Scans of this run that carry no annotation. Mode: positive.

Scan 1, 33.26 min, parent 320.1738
100.049 [1.00]
100.110 [0.10]
101.049 [0.11]
111.962 [0.12]
114.909 [0.13]
142.154 [0.07]
142.912 [0.38]
145.071 [0.24]
172.876 [0.10]
173.924 [0.35]
186.921 [0.37]
189.086 [0.14]
202.916 [0.08]
203.029 [0.07]
206.117 [0.09]
218.021 [0.22]
229.039 [0.15]
250.155 [0.41]

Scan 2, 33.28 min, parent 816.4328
100.049 [1.00]
110.072 [0.48]
117.054 [0.12]
120.082 [0.29]
129.105 [0.51]
130.067 [0.13]
136.077 [0.15]
141.063 [0.15]
143.069 [0.16]
159.093 [0.50]
181.109 [0.12]
197.166 [0.11]
201.117 [0.13]
240.145 [0.14]
362.762 [0.17]
584.020 [0.15]
624.565 [0.16]
729.324 [0.11]

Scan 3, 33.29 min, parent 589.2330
104.049 [0.43]
119.050 [0.33]
122.059 [1.00]
126.968 [0.31]
131.123 [0.36]
136.078 [0.32]
139.073 [0.39]
177.098 [0.40]
181.085 [0.37]
211.106 [0.57]
215.125 [0.36]
239.126 [0.40]
262.981 [0.37]
269.131 [0.86]
271.145 [0.68]
285.152 [0.31]
561.240 [0.40]
569.324 [0.60]

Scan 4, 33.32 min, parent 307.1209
103.054 [0.15]
105.072 [0.09]
108.036 [0.07]
118.044 [0.32]
119.046 [0.10]
133.065 [0.52]
134.002 [0.15]
145.070 [0.08]
145.102 [0.10]
146.040 [0.31]
160.050 [0.10]
161.060 [0.79]
174.034 [0.19]
189.055 [0.52]
202.026 [0.71]
217.052 [1.00]
218.057 [0.18]
229.053 [0.11]

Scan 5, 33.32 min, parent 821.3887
110.071 [0.02]
120.082 [0.03]
129.105 [0.06]
136.075 [0.05]
159.097 [0.02]
169.133 [0.02]
184.150 [0.01]
200.083 [0.01]
244.149 [0.01]
249.141 [0.02]
276.144 [0.01]
343.135 [0.01]
501.231 [0.02]
519.247 [0.01]
591.274 [0.02]
614.385 [0.01]
749.370 [0.02]
821.387 [1.00]

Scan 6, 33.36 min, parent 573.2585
103.074 [0.01]
115.072 [0.01]
133.094 [0.01]
253.104 [0.02]
271.117 [0.05]
289.126 [0.01]
325.133 [0.01]
343.140 [0.29]
344.141 [0.05]
345.150 [0.01]
413.188 [0.01]
429.216 [0.01]
430.221 [0.01]
485.197 [0.02]
501.237 [0.13]
502.242 [0.03]
503.238 [0.01]
573.259 [1.00]

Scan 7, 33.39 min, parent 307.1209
103.055 [0.06]
105.068 [0.07]
117.072 [0.07]
118.042 [0.44]
121.031 [0.04]
133.067 [0.24]
145.065 [0.06]
146.037 [0.41]
147.039 [0.08]
149.057 [0.04]
161.060 [0.56]
162.066 [0.07]
174.035 [0.22]
189.056 [0.28]
202.031 [0.53]
203.030 [0.14]
217.051 [1.00]
218.055 [0.26]

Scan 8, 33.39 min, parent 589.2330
103.056 [0.75]
129.100 [0.84]
133.089 [0.40]
139.067 [0.75]
204.104 [0.38]
218.099 [0.65]
240.130 [1.00]
255.120 [0.65]
271.108 [0.59]
273.150 [0.51]
289.130 [0.83]
307.323 [0.53]
325.130 [0.83]
337.143 [0.39]
438.150 [0.43]
464.175 [0.78]
499.069 [0.58]
533.344 [0.40]

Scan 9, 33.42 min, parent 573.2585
123.046 [0.01]
253.107 [0.01]
271.117 [0.04]
325.131 [0.02]
343.142 [0.31]
344.143 [0.05]
345.145 [0.01]
413.179 [0.01]
485.202 [0.01]
501.237 [0.12]
502.236 [0.03]
503.228 [0.01]
573.258 [1.00]

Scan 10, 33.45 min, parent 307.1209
103.057 [0.08]
118.042 [0.23]
133.064 [0.30]
134.003 [0.09]
146.038 [0.31]
147.041 [0.05]
157.031 [0.04]
161.061 [0.83]
162.064 [0.12]
174.032 [0.26]
189.057 [0.36]
190.059 [0.11]
202.028 [0.39]
203.029 [0.09]
214.066 [0.04]
217.052 [1.00]
218.055 [0.11]
229.048 [0.08]

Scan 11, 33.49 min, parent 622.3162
100.049 [0.53]
111.042 [0.04]
123.040 [0.06]
125.060 [1.00]
143.065 [0.05]
144.070 [0.04]
153.057 [0.05]
171.062 [0.07]
175.072 [0.05]
189.117 [0.04]
197.081 [0.11]
209.086 [0.06]
225.075 [0.06]
251.016 [0.04]
269.103 [0.14]
270.110 [0.08]
271.108 [0.05]
331.138 [0.06]

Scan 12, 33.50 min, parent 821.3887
101.071 [0.01]
102.095 [0.01]
113.061 [0.01]
139.076 [0.01]
325.125 [0.01]
343.139 [0.02]
361.139 [0.01]
446.760 [0.01]
487.254 [0.01]
501.237 [0.01]
573.245 [0.01]
591.265 [0.02]
592.257 [0.01]
733.325 [0.01]
749.368 [0.02]
750.345 [0.01]
751.370 [0.01]
821.387 [1.00]

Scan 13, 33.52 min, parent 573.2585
115.076 [0.01]
253.110 [0.01]
271.116 [0.04]
272.129 [0.01]
325.125 [0.01]
343.140 [0.32]
344.144 [0.05]
413.189 [0.01]
485.203 [0.03]
501.237 [0.14]
502.241 [0.04]
573.259 [1.00]

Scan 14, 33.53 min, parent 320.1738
100.048 [1.00]
101.051 [0.27]
109.025 [0.15]
120.994 [0.12]
121.064 [0.17]
125.010 [0.08]
127.024 [0.08]
132.092 [0.15]
133.067 [0.13]
149.063 [0.11]
151.044 [0.13]
153.054 [0.19]
159.044 [0.09]
173.074 [0.13]
200.048 [0.16]
203.039 [0.15]
217.009 [0.09]
238.114 [0.13]

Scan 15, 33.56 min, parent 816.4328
100.048 [1.00]
101.055 [0.04]
115.077 [0.05]
117.053 [0.05]
143.070 [0.20]
144.073 [0.05]
153.057 [0.04]
161.080 [0.04]
171.044 [0.05]
187.096 [0.04]
195.099 [0.06]
209.117 [0.04]
235.112 [0.04]
239.149 [0.05]
319.110 [0.04]
391.184 [0.05]
439.224 [0.05]
448.223 [0.12]

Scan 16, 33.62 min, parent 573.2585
253.108 [0.01]
271.118 [0.03]
289.126 [0.01]
325.127 [0.02]
343.140 [0.30]
344.146 [0.05]
413.180 [0.01]
457.213 [0.01]
485.208 [0.02]
501.236 [0.14]
502.242 [0.03]
503.238 [0.01]
573.260 [1.00]

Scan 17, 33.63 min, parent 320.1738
100.049 [1.00]
101.046 [0.14]
105.070 [0.25]
110.015 [0.07]
111.042 [0.08]
112.076 [0.14]
119.089 [0.05]
129.038 [0.17]
129.072 [0.09]
132.086 [0.07]
135.082 [0.05]
163.100 [0.07]
179.080 [0.09]
192.068 [0.09]
214.040 [0.07]
217.052 [0.11]
233.138 [0.04]
253.063 [0.06]

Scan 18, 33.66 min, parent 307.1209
102.048 [0.12]
103.055 [0.20]
105.070 [0.07]
117.072 [0.09]
118.043 [0.29]
133.066 [0.29]
134.001 [0.15]
146.037 [0.38]
149.027 [0.07]
151.042 [0.06]
161.060 [0.62]
162.066 [0.08]
174.034 [0.23]
189.053 [0.21]
202.027 [0.63]
203.026 [0.15]
217.052 [1.00]
218.056 [0.21]

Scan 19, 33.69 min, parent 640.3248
100.048 [1.00]
101.050 [0.06]
113.059 [0.04]
121.101 [0.05]
123.044 [0.05]
163.078 [0.06]
163.110 [0.05]
167.086 [0.05]
181.045 [0.05]
199.146 [0.05]
283.261 [0.14]
291.134 [0.05]
297.279 [0.18]
325.128 [0.07]
359.184 [0.06]
421.222 [0.05]
573.262 [0.21]
574.257 [0.09]

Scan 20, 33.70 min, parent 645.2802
117.089 [0.02]
131.088 [0.03]
195.090 [0.03]
199.102 [0.03]
213.145 [0.03]
233.120 [0.03]
243.219 [0.07]
325.124 [0.24]
326.131 [0.04]
343.140 [0.32]
344.140 [0.03]
415.163 [0.08]
501.238 [0.05]
502.242 [0.03]
573.258 [0.83]
574.263 [0.21]
575.257 [0.05]
645.283 [1.00]

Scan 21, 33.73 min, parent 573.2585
115.072 [0.01]
253.107 [0.01]
271.118 [0.05]
325.129 [0.02]
326.134 [0.01]
343.141 [0.30]
344.142 [0.06]
413.179 [0.01]
457.210 [0.01]
485.203 [0.02]
501.237 [0.15]
502.238 [0.04]
503.243 [0.01]
573.259 [1.00]

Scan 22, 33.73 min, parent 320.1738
100.049 [1.00]
101.062 [0.19]
102.053 [0.15]
105.068 [0.38]
106.076 [0.14]
107.085 [0.15]
114.089 [0.14]
119.092 [0.18]
121.087 [0.25]
123.079 [0.15]
125.093 [0.23]
129.071 [0.26]
157.037 [0.18]
172.919 [0.13]
173.121 [0.15]
187.040 [0.17]
197.097 [0.14]
206.065 [0.16]

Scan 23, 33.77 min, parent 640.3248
100.048 [1.00]
101.051 [0.18]
147.080 [0.08]
147.116 [0.10]
148.083 [0.08]
205.150 [0.11]
225.148 [0.07]
242.268 [0.09]
276.137 [0.06]
283.269 [0.25]
284.271 [0.15]
297.283 [0.09]
298.287 [0.13]
325.129 [0.17]
335.174 [0.09]
339.189 [0.06]
501.221 [0.07]
573.265 [0.14]

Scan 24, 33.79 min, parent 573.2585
100.045 [0.01]
109.101 [0.01]
115.078 [0.03]
123.074 [0.01]
123.116 [0.01]
253.110 [0.01]
271.117 [0.04]
305.118 [0.01]
325.127 [0.02]
343.138 [0.34]
344.144 [0.05]
345.136 [0.01]
413.176 [0.01]
485.196 [0.02]
486.194 [0.01]
501.235 [0.15]
502.241 [0.03]
573.260 [1.00]

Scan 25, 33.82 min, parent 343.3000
107.087 [0.20]
109.102 [1.00]
110.084 [0.34]
111.030 [0.36]
124.025 [0.15]
128.064 [0.25]
130.082 [0.14]
135.115 [0.13]
139.079 [0.27]
153.068 [0.17]
157.063 [0.24]
160.108 [0.15]
169.059 [0.13]
181.102 [0.16]
185.122 [0.35]
240.237 [0.81]
241.240 [0.65]
289.184 [0.14]

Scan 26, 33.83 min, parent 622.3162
100.049 [0.31]
121.106 [0.07]
125.062 [1.00]
126.063 [0.21]
126.093 [0.07]
139.075 [0.08]
143.079 [0.11]
153.052 [0.11]
171.068 [0.08]
173.131 [0.08]
187.107 [0.07]
195.097 [0.08]
197.134 [0.09]
239.095 [0.09]
241.164 [0.09]
269.105 [0.13]
269.155 [0.07]
305.211 [0.07]

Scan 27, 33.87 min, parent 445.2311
109.069 [0.30]
110.103 [0.44]
111.985 [0.30]
119.085 [0.65]
123.079 [0.84]
135.063 [0.36]
144.087 [0.34]
145.071 [0.31]
147.071 [1.00]
149.038 [0.44]
153.052 [0.29]
207.036 [0.57]
221.097 [0.32]
225.132 [0.44]
229.115 [0.34]
279.124 [0.36]
325.175 [0.31]
330.881 [0.44]

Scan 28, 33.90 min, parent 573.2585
115.076 [0.01]
123.080 [0.01]
153.094 [0.02]
173.019 [0.02]
181.083 [0.01]
193.082 [0.02]
204.162 [0.03]
237.122 [0.02]
253.113 [0.02]
271.115 [0.08]
325.128 [0.03]
343.141 [0.27]
344.141 [0.04]
345.143 [0.02]
485.203 [0.02]
501.234 [0.12]
502.236 [0.02]
573.259 [1.00]

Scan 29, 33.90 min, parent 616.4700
101.099 [0.05]
103.074 [0.05]
115.077 [0.31]
117.092 [1.00]
119.082 [0.04]
123.080 [0.04]
125.096 [0.04]
137.091 [0.04]
155.082 [0.04]
157.117 [0.07]
175.134 [0.07]
221.132 [0.04]
227.132 [0.04]
239.105 [0.04]
276.142 [0.04]
313.190 [0.05]
325.131 [0.05]
575.281 [0.04]

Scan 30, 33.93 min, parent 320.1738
100.051 [1.00]
107.087 [0.90]
117.069 [0.48]
122.073 [0.20]
123.029 [0.20]
129.069 [0.87]
135.051 [0.44]
135.077 [0.28]
135.106 [0.30]
138.968 [0.35]
142.082 [0.21]
179.073 [0.24]
192.096 [0.41]
197.121 [0.21]
203.036 [0.25]
217.016 [0.39]
217.064 [0.25]
306.201 [0.20]

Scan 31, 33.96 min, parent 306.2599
118.040 [0.33]
120.059 [1.00]
122.057 [0.54]
123.053 [0.21]
123.084 [0.17]
133.064 [0.38]
133.103 [0.20]
133.999 [0.25]
136.054 [0.22]
138.070 [0.72]
140.067 [0.38]
146.038 [0.27]
161.061 [0.27]
163.119 [0.17]
174.032 [0.40]
202.030 [0.45]
217.050 [0.83]
219.052 [0.15]

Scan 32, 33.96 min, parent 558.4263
115.077 [0.05]
117.094 [0.04]
121.066 [0.03]
123.981 [0.03]
127.107 [0.03]
131.087 [0.06]
133.087 [0.03]
145.105 [0.04]
161.095 [0.04]
167.074 [0.03]
171.140 [1.00]
172.146 [0.12]
173.135 [0.04]
239.100 [0.05]
243.214 [0.07]
255.179 [0.03]
279.110 [0.03]
389.250 [0.03]

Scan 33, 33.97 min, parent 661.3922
113.009 [0.23]
165.040 [0.20]
176.972 [0.45]
177.971 [0.20]
183.050 [0.63]
194.982 [0.33]
203.024 [0.25]
223.119 [0.29]
227.041 [0.70]
247.016 [0.61]
265.025 [1.00]
266.026 [0.25]
267.024 [0.21]
289.101 [0.20]
321.232 [0.20]
335.248 [0.19]
439.203 [0.20]
495.267 [0.28]

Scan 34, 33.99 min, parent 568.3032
100.049 [1.00]
101.052 [0.15]
118.061 [0.03]
123.036 [0.02]
125.059 [0.03]
127.078 [0.02]
133.099 [0.03]
137.052 [0.02]
149.017 [0.02]
173.131 [0.02]
183.138 [0.02]
195.095 [0.03]
253.122 [0.02]
287.147 [0.02]
325.130 [0.03]

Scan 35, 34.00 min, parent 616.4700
109.100 [0.06]
111.096 [0.05]
115.076 [0.20]
117.092 [1.00]
118.096 [0.15]
119.090 [0.05]
131.089 [0.09]
135.115 [0.14]
157.121 [0.07]
159.116 [0.06]
175.137 [0.07]
183.142 [0.04]
197.127 [0.06]
203.109 [0.05]
209.073 [0.08]
325.137 [0.07]
344.206 [0.05]
359.142 [0.06]

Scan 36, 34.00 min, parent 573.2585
101.059 [0.01]
115.074 [0.01]
129.046 [0.01]
137.053 [0.02]
165.055 [0.01]
181.085 [0.02]
223.095 [0.02]
253.107 [0.02]
263.116 [0.03]
264.122 [0.01]
271.121 [0.05]
291.108 [0.02]
325.132 [0.02]
343.141 [0.34]
344.141 [0.06]
501.239 [0.13]
502.234 [0.03]
573.258 [1.00]

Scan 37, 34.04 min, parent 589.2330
100.048 [0.64]
107.085 [0.61]
111.046 [1.00]
111.081 [0.48]
113.057 [0.50]
119.085 [0.54]
121.102 [0.88]
123.080 [0.59]
125.060 [0.47]
165.086 [0.36]
167.112 [0.70]
269.190 [0.37]
309.281 [0.88]
325.133 [0.48]
326.124 [0.38]
392.208 [0.43]
419.103 [0.55]
455.219 [0.41]

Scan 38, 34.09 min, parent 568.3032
100.049 [1.00]
101.051 [0.08]
102.054 [0.03]
107.047 [0.06]
109.102 [0.08]
119.087 [0.04]
125.056 [0.05]
125.094 [0.05]
127.076 [0.03]
183.080 [0.03]
183.132 [0.03]
199.107 [0.03]
209.131 [0.05]
211.085 [0.04]
219.101 [0.04]
251.138 [0.04]
325.131 [0.09]
337.141 [0.04]

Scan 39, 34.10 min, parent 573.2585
100.047 [0.01]
109.103 [0.02]
115.076 [0.01]
163.068 [0.01]
182.065 [0.01]
194.198 [0.01]
198.958 [0.01]
253.118 [0.01]
263.115 [0.02]
271.120 [0.06]
325.132 [0.05]
343.141 [0.25]
344.143 [0.05]
345.143 [0.01]
485.202 [0.02]
501.235 [0.15]
502.237 [0.08]
573.258 [1.00]

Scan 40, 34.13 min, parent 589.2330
100.047 [0.86]
101.058 [0.56]
107.048 [0.69]
107.080 [0.61]
113.058 [0.83]
121.098 [0.60]
133.089 [0.94]
139.086 [0.77]
139.107 [0.65]
153.995 [0.55]
161.135 [0.54]
165.090 [1.00]
190.126 [0.55]
216.018 [0.68]
220.132 [0.57]
280.140 [0.64]
307.154 [0.86]
545.361 [0.57]

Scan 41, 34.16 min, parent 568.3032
100.049 [1.00]
101.057 [0.09]
113.059 [0.04]
115.050 [0.03]
115.075 [0.03]
121.098 [0.02]
125.098 [0.02]
131.095 [0.04]
140.119 [0.04]
157.089 [0.03]
177.163 [0.02]
183.126 [0.02]
197.136 [0.03]
271.112 [0.02]
287.147 [0.03]
313.302 [0.03]
321.166 [0.03]
353.191 [0.04]

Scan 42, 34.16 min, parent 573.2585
109.103 [0.03]
237.168 [0.01]
251.180 [0.01]
253.111 [0.02]
267.076 [0.02]
271.118 [0.05]
291.106 [0.01]
299.154 [0.01]
325.127 [0.02]
343.139 [0.30]
344.142 [0.06]
429.218 [0.01]
485.217 [0.01]
501.241 [0.12]
502.239 [0.05]
503.323 [0.03]
504.332 [0.02]
573.257 [1.00]

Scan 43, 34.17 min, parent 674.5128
101.096 [0.11]
102.067 [0.04]
109.100 [0.03]
115.079 [0.20]
117.092 [1.00]
118.100 [0.07]
163.070 [0.02]
174.114 [0.02]
175.131 [0.08]
185.163 [0.03]
233.169 [0.04]
239.129 [0.03]
251.119 [0.02]
271.151 [0.02]
293.151 [0.02]
321.210 [0.02]
513.152 [0.03]
640.546 [0.02]

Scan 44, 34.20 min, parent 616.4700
109.102 [0.77]
115.074 [0.70]
117.089 [0.91]
121.105 [1.00]
149.135 [0.93]
164.102 [0.49]
177.127 [0.94]
198.100 [0.74]
205.157 [0.44]
212.126 [0.60]
253.158 [0.45]
266.126 [0.58]
289.162 [0.44]
298.112 [0.49]
317.161 [0.49]
321.144 [0.48]
325.136 [0.83]
435.215 [0.45]

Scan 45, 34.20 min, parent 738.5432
107.087 [0.04]
109.063 [0.04]
109.102 [0.12]
119.090 [0.04]
123.116 [0.03]
131.082 [0.03]
133.087 [0.11]
135.122 [0.03]
147.114 [0.03]
149.137 [0.04]
163.071 [0.03]
287.068 [0.03]
307.266 [1.00]
308.270 [0.25]
309.281 [0.28]
322.234 [0.03]
325.123 [0.08]
338.138 [0.03]

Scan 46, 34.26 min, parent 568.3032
100.048 [1.00]
101.049 [0.06]
103.077 [0.03]
109.104 [0.03]
113.061 [0.05]
115.075 [0.05]
121.102 [0.03]
123.079 [0.05]
133.104 [0.04]
139.063 [0.03]
143.071 [0.03]
187.108 [0.04]
223.153 [0.03]
255.094 [0.03]
261.159 [0.05]
263.145 [0.03]
271.112 [0.04]
325.132 [0.08]

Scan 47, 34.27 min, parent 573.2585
101.055 [0.02]
115.078 [0.01]
123.028 [0.02]
123.118 [0.01]
185.161 [0.01]
209.135 [0.01]
253.107 [0.01]
265.128 [0.01]
271.118 [0.06]
325.130 [0.02]
343.139 [0.35]
344.140 [0.04]
457.212 [0.01]
485.208 [0.02]
501.234 [0.13]
502.236 [0.05]
503.348 [0.02]
573.258 [1.00]

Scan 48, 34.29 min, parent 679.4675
102.064 [0.01]
113.060 [0.01]
123.082 [0.01]
123.116 [0.01]
135.083 [0.01]
135.115 [0.01]
147.113 [0.01]
170.112 [0.01]
185.107 [0.01]
191.101 [0.01]
223.090 [0.01]
225.070 [0.01]
237.089 [0.01]
239.170 [0.01]
309.280 [0.01]
325.132 [0.02]
495.259 [0.01]
679.466 [1.00]

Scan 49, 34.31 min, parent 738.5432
101.060 [0.05]
109.103 [0.09]
111.078 [0.05]
117.089 [0.05]
121.101 [0.08]
123.118 [0.05]
133.088 [0.24]
135.081 [0.05]
135.116 [0.04]
147.118 [0.04]
149.131 [0.05]
150.101 [0.04]
199.173 [0.04]
307.265 [1.00]
308.268 [0.25]
309.281 [0.28]
311.295 [0.06]
325.128 [0.08]

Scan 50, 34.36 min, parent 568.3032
100.048 [1.00]
100.131 [0.02]
101.053 [0.06]
109.102 [0.03]
113.057 [0.04]
115.077 [0.03]
125.058 [0.04]
125.094 [0.02]
143.073 [0.03]
161.130 [0.03]
173.134 [0.02]
222.141 [0.02]
225.127 [0.03]
239.154 [0.02]
265.192 [0.03]
313.302 [0.02]
325.130 [0.02]
441.257 [0.02]

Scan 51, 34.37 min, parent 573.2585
100.048 [0.01]
107.084 [0.02]
109.103 [0.01]
121.102 [0.01]
123.081 [0.02]
125.099 [0.02]
151.147 [0.01]
203.138 [0.01]
221.102 [0.01]
253.108 [0.02]
271.121 [0.06]
325.134 [0.02]
343.140 [0.31]
344.142 [0.06]
413.180 [0.02]
501.237 [0.16]
502.236 [0.03]
573.258 [1.00]

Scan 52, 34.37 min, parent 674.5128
113.061 [0.40]
113.093 [0.21]
115.074 [0.42]
117.091 [1.00]
125.131 [0.19]
133.090 [0.25]
139.007 [0.22]
165.130 [0.18]
173.073 [0.24]
215.121 [0.28]
221.136 [0.17]
256.176 [0.21]
291.122 [0.19]
294.191 [0.21]
307.278 [0.36]
353.166 [0.18]
421.222 [0.18]
587.275 [0.23]

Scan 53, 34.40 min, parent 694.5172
107.087 [0.03]
109.103 [0.08]
121.100 [0.04]
123.118 [0.04]
131.085 [0.02]
133.088 [0.12]
145.103 [0.02]
147.119 [0.03]
149.133 [0.02]
151.149 [0.02]
307.266 [1.00]
308.269 [0.22]
309.282 [0.20]
310.281 [0.04]
311.304 [0.05]
677.445 [0.03]

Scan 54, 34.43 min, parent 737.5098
109.098 [0.01]
119.089 [0.01]
133.086 [0.01]
269.188 [0.01]
307.267 [0.06]
308.278 [0.01]
309.285 [0.02]
325.128 [0.01]
389.210 [0.01]
737.510 [1.00]

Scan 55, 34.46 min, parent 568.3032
100.048 [1.00]
101.056 [0.17]
107.085 [0.05]
108.089 [0.03]
109.101 [0.08]
123.036 [0.03]
145.098 [0.04]
187.113 [0.08]
198.088 [0.03]
223.152 [0.02]
233.133 [0.03]
239.149 [0.03]
271.118 [0.03]
277.178 [0.05]
307.251 [0.03]
313.295 [0.03]
325.123 [0.05]
397.212 [0.03]

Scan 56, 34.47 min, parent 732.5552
100.086 [0.04]
101.095 [0.04]
115.077 [0.17]
117.092 [1.00]
118.096 [0.09]
121.063 [0.02]
125.099 [0.02]
175.134 [0.21]
177.133 [0.03]
184.081 [0.02]
233.175 [0.02]
253.208 [0.02]
325.130 [0.05]
469.214 [0.02]
535.593 [0.05]

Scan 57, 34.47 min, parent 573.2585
123.113 [0.01]
199.100 [0.01]
227.093 [0.01]
249.098 [0.01]
253.109 [0.03]
254.163 [0.01]
271.116 [0.06]
325.125 [0.02]
343.141 [0.26]
344.142 [0.06]
345.148 [0.02]
413.190 [0.01]
429.206 [0.01]
485.196 [0.02]
501.235 [0.12]
502.239 [0.03]
503.237 [0.02]
573.257 [1.00]

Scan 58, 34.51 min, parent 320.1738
100.047 [1.00]
101.050 [0.39]
105.070 [0.24]
107.085 [0.61]
111.029 [0.33]
119.083 [0.26]
121.107 [0.35]
123.044 [0.31]
123.078 [0.33]
128.064 [0.43]
129.064 [0.33]
145.102 [0.22]
152.067 [0.21]
156.092 [0.39]
172.085 [0.30]
187.152 [0.24]
191.072 [0.31]
251.149 [0.32]

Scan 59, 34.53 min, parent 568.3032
100.048 [1.00]
101.053 [0.09]
115.075 [0.03]
118.060 [0.04]
121.068 [0.05]
121.099 [0.03]
123.076 [0.03]
127.035 [0.02]
133.101 [0.02]
143.081 [0.03]
159.119 [0.04]
206.122 [0.03]
235.144 [0.03]
307.254 [0.04]
311.138 [0.02]
311.287 [0.03]
313.297 [0.04]
325.122 [0.05]

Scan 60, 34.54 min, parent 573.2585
109.100 [0.01]
113.058 [0.01]
119.083 [0.01]
173.129 [0.02]
181.104 [0.01]
221.137 [0.01]
271.120 [0.03]
289.118 [0.01]
325.120 [0.01]
326.139 [0.01]
343.139 [0.32]
344.142 [0.03]
347.206 [0.01]
485.192 [0.02]
501.235 [0.11]
502.243 [0.03]
517.311 [0.01]
573.258 [1.00]

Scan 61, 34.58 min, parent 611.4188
109.098 [0.01]
115.075 [0.03]
121.104 [0.02]
145.068 [0.01]
147.073 [0.01]
154.087 [0.01]
234.069 [0.01]
235.130 [0.01]
266.998 [0.03]
277.152 [0.01]
281.052 [0.01]
282.053 [0.01]
283.259 [0.01]
284.270 [0.01]
325.128 [0.04]
326.125 [0.01]
331.175 [0.04]
611.419 [1.00]

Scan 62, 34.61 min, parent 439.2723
102.038 [0.65]
109.100 [0.51]
111.082 [0.52]
119.086 [0.86]
121.102 [1.00]
123.077 [0.69]
123.123 [0.54]
129.059 [0.59]
141.070 [0.99]
145.096 [0.52]
147.121 [0.81]
153.046 [0.51]
187.145 [0.69]
197.128 [0.58]
265.202 [0.49]
277.063 [0.57]
307.258 [0.55]
308.274 [0.57]

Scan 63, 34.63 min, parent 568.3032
100.049 [1.00]
101.058 [0.25]
107.084 [0.03]
117.061 [0.04]
127.074 [0.04]
131.087 [0.03]
133.089 [0.03]
135.115 [0.03]
137.099 [0.03]
147.079 [0.03]
161.138 [0.03]
186.118 [0.03]
205.163 [0.03]
224.049 [0.03]
239.091 [0.03]
250.168 [0.03]
301.153 [0.03]
325.129 [0.03]

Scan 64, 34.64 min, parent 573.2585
100.046 [0.02]
109.059 [0.01]
109.104 [0.02]
123.076 [0.01]
124.050 [0.01]
147.115 [0.02]
155.105 [0.01]
223.142 [0.01]
271.121 [0.06]
325.127 [0.05]
343.139 [0.33]
344.144 [0.04]
457.207 [0.01]
485.198 [0.02]
501.239 [0.11]
502.238 [0.03]
503.240 [0.02]
573.257 [1.00]

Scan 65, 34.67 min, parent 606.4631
105.072 [0.05]
107.085 [0.12]
109.102 [0.16]
110.103 [0.04]
119.086 [0.03]
121.103 [0.04]
123.118 [0.08]
127.111 [0.03]
131.085 [0.04]
133.094 [0.06]
135.117 [0.05]
137.134 [0.04]
147.116 [0.06]
267.000 [0.04]
307.266 [1.00]
308.270 [0.20]
309.282 [0.33]
325.131 [0.16]

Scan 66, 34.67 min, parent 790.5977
101.097 [0.09]
109.104 [0.03]
115.077 [0.12]
117.092 [1.00]
118.096 [0.05]
123.082 [0.02]
133.086 [0.04]
140.069 [0.02]
171.113 [0.04]
173.057 [0.02]
175.136 [0.16]
181.092 [0.02]
184.074 [0.03]
233.178 [0.03]
325.135 [0.03]
423.971 [0.03]
772.276 [0.02]

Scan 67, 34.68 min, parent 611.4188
107.084 [0.02]
109.064 [0.02]
109.100 [0.03]
115.077 [0.03]
135.115 [0.02]
147.064 [0.02]
217.122 [0.03]
241.159 [0.02]
266.997 [0.04]
267.998 [0.02]
269.252 [0.02]
312.296 [0.02]
325.130 [0.10]
331.181 [0.04]
353.155 [0.02]
400.986 [0.02]
417.195 [0.02]
611.418 [1.00]

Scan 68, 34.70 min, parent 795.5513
117.097 [0.01]
123.042 [0.01]
141.095 [0.01]
165.090 [0.01]
217.157 [0.01]
325.127 [0.01]
485.259 [0.01]
649.431 [0.01]
787.326 [0.01]
795.552 [1.00]

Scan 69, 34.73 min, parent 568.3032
100.048 [1.00]
101.059 [0.16]
102.048 [0.03]
108.053 [0.02]
117.055 [0.03]
121.100 [0.02]
143.072 [0.07]
143.100 [0.03]
167.105 [0.03]
263.181 [0.03]
269.156 [0.03]
271.129 [0.03]
275.173 [0.03]
279.089 [0.03]
287.145 [0.03]
317.204 [0.03]
325.129 [0.03]
485.200 [0.03]

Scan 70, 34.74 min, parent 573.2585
103.038 [0.01]
107.085 [0.02]
147.099 [0.01]
149.023 [0.03]
177.034 [0.01]
187.121 [0.01]
213.129 [0.01]
253.103 [0.02]
271.118 [0.04]
325.125 [0.02]
343.140 [0.32]
344.142 [0.07]
345.138 [0.01]
485.202 [0.02]
501.232 [0.15]
501.357 [0.01]
502.235 [0.04]
573.259 [1.00]

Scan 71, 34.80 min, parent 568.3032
100.048 [1.00]
101.055 [0.14]
102.059 [0.03]
121.101 [0.02]
125.058 [0.03]
125.092 [0.03]
131.035 [0.02]
138.023 [0.03]
161.132 [0.02]
187.114 [0.02]
191.097 [0.02]
211.075 [0.02]
213.075 [0.03]
213.135 [0.02]
233.105 [0.02]
413.176 [0.02]

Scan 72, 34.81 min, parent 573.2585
102.049 [0.01]
107.083 [0.01]
119.084 [0.02]
133.096 [0.01]
159.117 [0.01]
173.129 [0.02]
253.106 [0.03]
271.118 [0.05]
289.180 [0.01]
325.130 [0.03]
343.140 [0.30]
344.142 [0.05]
345.145 [0.01]
457.204 [0.01]
485.206 [0.02]
501.236 [0.16]
502.237 [0.07]
573.256 [1.00]

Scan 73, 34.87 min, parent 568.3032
100.048 [1.00]
101.051 [0.16]
103.077 [0.03]
117.054 [0.03]
119.086 [0.03]
121.101 [0.02]
123.075 [0.03]
144.077 [0.02]
187.109 [0.04]
195.135 [0.03]
215.139 [0.02]
220.118 [0.02]
237.127 [0.03]
251.144 [0.02]
287.151 [0.03]
331.162 [0.02]

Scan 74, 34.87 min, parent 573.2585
100.048 [0.01]
105.071 [0.01]
121.099 [0.01]
123.118 [0.01]
147.083 [0.01]
171.118 [0.01]
253.100 [0.02]
271.114 [0.04]
325.126 [0.03]
343.139 [0.34]
344.148 [0.04]
345.141 [0.01]
380.386 [0.01]
485.192 [0.02]
501.234 [0.16]
502.243 [0.04]
503.234 [0.02]
573.257 [1.00]

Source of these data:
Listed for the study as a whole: Human, Rat, Mouse, Monkey
Instrument: 6530 QTOF/MS
Run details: material: liver microsomes; time: 4 h
Data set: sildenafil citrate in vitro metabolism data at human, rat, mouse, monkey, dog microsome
